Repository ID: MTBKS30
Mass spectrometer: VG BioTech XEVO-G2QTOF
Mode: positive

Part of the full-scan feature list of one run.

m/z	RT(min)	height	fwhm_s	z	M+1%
156.990	6.80	1.2e2	7	-	-
143.041	6.81	1.9e2	2	-	-
224.164	6.81	1.5e2	1	-	-
141.984	6.81	1.4e2	2	-	-
111.521	6.81	3.2e2	2	-	-
295.234	6.81	1.5e2	3	-	-
199.168	6.81	1.4e2	1	-	-
148.056	6.81	1.3e2	1	-	-
591.221	6.81	1.2e2	3	-	-
128.948	6.82	2.1e2	2	-	-
186.957	6.82	2.0e2	2	-	-
544.293	6.82	1.6e2	2	-	-
188.956	6.82	1.6e2	2	-	-
149.931	6.82	1.6e2	5	-	-
182.983	6.82	1.3e2	1	-	-
135.115	6.82	1.2e2	2	-	-
616.300	6.82	1.1e2	1	-	-
158.966	6.82	1.9e2	2	-	-
197.152	6.82	1.4e2	3	-	-
147.928	6.82	1.4e2	1	-	-
501.193	6.82	3.5e2	1	-	-
199.164	6.82	1.7e2	2	-	-
579.171	6.82	1.4e2	1	-	-
155.143	6.82	1.2e2	2	-	-
149.130	6.82	1.2e2	2	-	-
607.159	6.83	3.4e2	4	-	-
567.195	6.83	1.4e2	2	-	-
393.239	6.83	4.0e2	5	-	-
403.235	6.83	1.8e2	2	-	-
184.990	6.83	1.2e2	2	-	-
393.250	6.84	3.2e2	3	-	-
603.175	6.84	1.7e2	2	-	-
591.233	6.84	1.2e2	2	-	-
293.217	6.84	1.2e2	3	-	-
90.506	6.85	2.0e2	5	-	-
295.223	6.85	1.6e2	2	-	-
228.199	6.85	1.4e2	2	-	-
586.234	6.86	3.0e2	3	1	40
614.261	6.86	2.2e2	2	-	-
224.166	6.86	2.0e2	2	-	-
